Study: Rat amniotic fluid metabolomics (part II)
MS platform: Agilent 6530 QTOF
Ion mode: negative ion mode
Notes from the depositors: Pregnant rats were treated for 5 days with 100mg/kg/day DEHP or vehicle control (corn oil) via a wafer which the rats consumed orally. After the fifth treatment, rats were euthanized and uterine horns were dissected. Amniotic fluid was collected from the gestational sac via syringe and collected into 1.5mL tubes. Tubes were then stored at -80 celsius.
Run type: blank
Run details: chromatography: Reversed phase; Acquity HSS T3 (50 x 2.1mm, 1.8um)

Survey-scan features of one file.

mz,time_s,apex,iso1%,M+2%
263.124,997,2.2e3,24,-
183.139,997,9.1e3,14,-
255.232,999,1.5e3,-,-
307.098,1000,4.7e3,23,18
345.228,1001,3.1e3,24,-
283.264,1002,1.9e3,-,-
446.290,1002,1.7e3,30,-
371.190,1002,5.1e3,29,-
253.143,1003,1.7e3,-,-
190.928,1004,2.0e3,-,-
431.228,1005,2.7e3,28,-
624.339,1005,2.2e3,-,-
224.564,1006,1.5e3,-,-
219.847,1006,1.6e3,-,-
452.300,1006,1.5e3,-,-
443.156,1007,5.6e3,-,-
495.226,1008,2.3e3,29,-
464.302,1008,5.5e3,32,-
329.234,1008,2.8e3,-,-
215.869,1009,1.9e3,-,-
265.850,1009,1.5e3,-,-
207.838,1010,1.7e3,-,-
511.256,1011,2.0e3,-,-
239.072,1016,1.5e3,-,-
327.099,1017,5.7e3,21,-
431.228,1017,4.9e3,25,9
239.128,1017,4.3e3,22,-
319.076,1017,2.2e3,-,-
353.232,1018,1.6e3,-,-
304.914,1019,2.4e3,-,-
225.068,1019,1.6e3,-,-
201.149,1019,2.1e3,-,-
351.217,1020,3.4e3,-,-
253.144,1020,2.8e3,-,-
427.138,1022,1.8e3,-,-
241.144,1025,5.3e3,13,-
163.076,1025,1.6e3,-,-
525.270,1025,1.4e3,-,-
367.159,1029,6.0e3,21,-
232.915,1029,1.7e3,-,-
